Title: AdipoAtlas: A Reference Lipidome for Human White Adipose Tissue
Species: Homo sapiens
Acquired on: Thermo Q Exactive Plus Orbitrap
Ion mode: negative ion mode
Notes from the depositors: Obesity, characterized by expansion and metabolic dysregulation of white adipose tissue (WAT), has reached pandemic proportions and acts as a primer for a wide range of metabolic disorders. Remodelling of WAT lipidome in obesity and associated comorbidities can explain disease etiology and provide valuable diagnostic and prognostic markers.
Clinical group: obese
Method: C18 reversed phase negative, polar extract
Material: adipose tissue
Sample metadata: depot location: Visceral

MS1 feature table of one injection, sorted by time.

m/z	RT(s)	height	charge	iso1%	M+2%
123.902	30	3.0e5	-	-	-
224.908	30	2.4e5	-	-	-
324.846	30	1.8e5	-	-	-
157.123	30	5.5e4	-	-	-
207.918	31	1.2e6	-	-	-
180.899	31	1.1e6	-	-	-
628.718	31	1.1e6	1	19	36
340.854	31	1.0e6	-	-	-
184.007	31	8.5e5	1	12	-
321.872	31	8.4e5	-	-	-
187.942	31	7.9e5	-	-	-
143.939	31	7.7e5	-	-	-
249.978	31	7.3e5	-	-	-
481.791	31	7.3e5	-	-	-
103.949	31	6.7e5	-	-	-
136.910	31	5.8e5	-	-	-
163.928	31	5.5e5	-	-	-
101.952	31	5.4e5	-	-	-
148.918	31	4.6e5	-	-	-
305.860	31	4.4e5	-	-	-
626.723	31	3.8e5	1	52	-
453.786	31	3.6e5	-	-	-
240.911	31	3.6e5	-	-	-
486.784	31	3.4e5	-	-	-
203.936	31	3.2e5	-	-	-
421.796	31	2.9e5	-	-	-
163.941	31	2.7e5	-	-	-
339.856	31	2.7e5	-	-	-
145.931	31	2.6e5	-	-	-
348.859	31	2.6e5	-	-	-
394.793	31	2.5e5	-	-	-
312.859	31	2.5e5	-	-	-
774.649	31	2.4e5	-	-	-
194.924	31	2.4e5	-	-	-
386.841	31	2.0e5	-	-	-
294.869	31	1.9e5	-	-	-
290.873	31	1.8e5	-	-	-
205.935	31	1.6e5	-	-	-
250.858	31	1.6e5	-	-	-
846.578	31	1.6e5	-	-	-
104.928	31	1.6e5	-	-	-
196.885	31	1.6e5	-	-	-
499.778	31	1.6e5	-	-	-
332.868	31	1.6e5	-	-	-
303.861	31	1.5e5	-	-	-
179.936	31	1.5e5	-	-	-
327.830	31	1.5e5	1	30	-
438.835	31	1.5e5	-	-	-
776.649	31	1.5e5	-	-	-
316.869	31	1.4e5	-	-	-
263.866	31	1.4e5	-	-	-
150.934	31	1.3e5	-	-	-
279.861	31	1.3e5	-	-	-
162.878	31	1.1e5	-	-	-
550.727	31	1.1e5	-	-	-
342.851	31	1.1e5	-	-	-
157.931	31	1.1e5	-	-	-
479.710	31	1.0e5	-	-	-
323.858	31	9.6e4	-	-	-
205.923	31	9.4e4	-	-	-
474.756	31	8.9e4	-	-	-
291.872	31	8.8e4	-	-	-
296.864	31	8.6e4	-	-	-
298.855	31	8.2e4	-	-	-
451.790	31	8.1e4	-	-	-
632.714	31	8.0e4	-	-	-
162.933	31	7.2e4	-	-	-
551.726	31	7.0e4	-	-	-
848.579	31	6.8e4	-	-	-
254.866	31	6.8e4	-	-	-
236.926	31	6.8e4	-	-	-
114.936	31	6.7e4	-	-	-
150.916	31	6.5e4	-	-	-
285.908	31	6.5e4	-	-	-
355.848	31	5.4e4	-	-	-
150.002	31	4.7e4	-	-	-
480.793	31	1.1e6	-	-	-
424.783	31	1.1e6	1	7	-
552.723	31	9.2e5	1	39	-
187.928	31	8.9e5	-	-	-
700.648	31	6.9e5	1	19	28
325.854	31	6.7e5	-	-	-
103.920	31	6.3e5	-	-	-
264.873	31	6.0e5	-	-	-
280.868	31	5.3e5	-	-	-
406.792	31	5.2e5	-	-	-
672.653	31	5.0e5	1	24	21
100.905	31	5.0e5	-	-	-
333.859	31	5.0e5	-	-	-
309.864	31	4.6e5	-	-	-
350.910	31	4.4e5	-	-	-
434.756	31	3.6e5	-	-	-
218.868	31	3.3e5	-	-	-
182.896	31	3.3e5	-	-	-
260.863	31	3.1e5	-	-	-
324.834	31	2.6e5	-	-	-
436.754	31	2.6e5	-	-	-
352.852	31	2.3e5	-	-	-
586.708	31	2.3e5	-	-	-
138.907	31	2.2e5	-	-	-
351.853	31	2.1e5	-	-	-
232.931	31	2.1e5	-	-	-
142.896	31	2.0e5	-	-	-
698.653	31	1.9e5	1	42	-
422.788	31	1.8e5	-	-	-
340.835	31	1.8e5	-	-	-
407.791	31	1.8e5	-	-	-
558.713	31	1.8e5	-	-	-
444.785	31	1.7e5	-	-	-
362.875	31	1.7e5	-	-	-
226.054	31	1.6e5	-	-	-
239.903	31	1.6e5	-	-	-
804.568	31	1.5e5	-	-	-
333.866	31	1.5e5	-	-	-
349.867	31	1.5e5	-	-	-
104.929	31	1.5e5	-	-	-
362.754	31	1.4e5	-	-	-
772.578	31	1.3e5	-	-	-
398.759	31	1.3e5	-	-	-
442.794	31	1.3e5	-	-	-
412.784	31	1.2e5	-	-	-
278.853	31	1.2e5	-	-	-
802.572	31	1.1e5	-	-	-
571.708	31	1.0e5	-	-	-
344.852	31	1.0e5	-	-	-
370.785	31	1.0e5	-	-	-
406.762	31	9.4e4	-	-	-
229.937	31	8.8e4	-	-	-
704.644	31	8.6e4	-	-	-
161.925	31	8.5e4	-	-	-
124.004	31	8.1e4	-	-	-
311.862	31	8.0e4	-	-	-
386.759	31	7.7e4	-	-	-
479.796	31	7.4e4	-	-	-
185.933	31	6.7e4	-	-	-
599.716	31	6.6e4	-	-	-
266.874	31	6.4e4	-	-	-
112.999	31	6.4e4	-	-	-
210.876	31	6.3e4	-	-	-
279.848	31	6.3e4	-	-	-
730.568	31	6.0e4	-	-	-
205.988	31	5.9e4	-	-	-
134.024	31	5.8e4	-	-	-
774.578	31	5.7e4	-	-	-
425.778	31	5.2e4	-	-	-
247.982	31	5.1e4	-	-	-
446.783	31	4.8e4	-	-	-
118.943	31	4.7e4	-	-	-
151.040	31	4.4e4	-	-	-
298.835	32	5.3e5	-	-	-
228.070	32	4.7e5	-	-	-
498.783	32	4.4e5	-	-	-
121.029	32	4.0e5	1	7	-
472.760	32	2.6e5	-	-	-
252.829	32	1.9e5	-	-	-
300.832	32	1.9e5	-	-	-
544.689	32	1.7e5	-	-	-
918.508	32	1.7e5	-	-	-
626.648	32	1.7e5	-	-	-
123.009	32	1.6e5	-	-	-
670.658	32	1.6e5	1	27	-
658.638	32	1.5e5	-	-	-
360.756	32	1.5e5	-	-	-
612.746	32	1.5e5	-	-	-
118.041	32	1.3e5	-	-	-
305.864	32	1.2e5	-	-	-
164.842	32	1.2e5	-	-	-
768.636	32	1.2e5	-	-	-
496.788	32	8.4e4	-	-	-
331.863	32	8.1e4	-	-	-
254.826	32	6.9e4	-	-	-
916.513	32	6.5e4	-	-	-
920.509	32	6.3e4	-	-	-
316.857	32	6.3e4	-	-	-
296.839	32	6.3e4	-	-	-
770.581	32	6.2e4	-	-	-
134.914	32	5.3e4	-	-	-
726.625	32	5.3e4	-	-	-
414.754	32	5.1e4	-	-	-
105.936	32	4.9e4	-	-	-
162.983	32	4.9e4	-	-	-
124.955	32	4.6e4	-	-	-
122.025	32	4.4e4	-	-	-
224.038	32	4.4e4	-	-	-
622.706	32	3.7e5	1	18	28
620.710	32	1.2e5	1	45	-
221.024	32	7.6e4	-	-	-
684.676	32	6.7e4	-	-	-
176.962	32	5.0e4	-	-	-
770.636	32	4.8e4	-	-	-
112.004	32	4.8e4	-	-	-
766.640	32	4.7e4	-	-	-
181.900	32	4.5e4	-	-	-
198.803	33	1.8e5	-	-	-
315.825	33	4.3e4	-	-	-
179.981	33	2.1e5	-	-	-
474.780	33	1.2e5	1	42	-
109.029	33	6.9e4	-	-	-
450.838	33	5.9e4	-	-	-
334.824	33	4.6e4	-	-	-
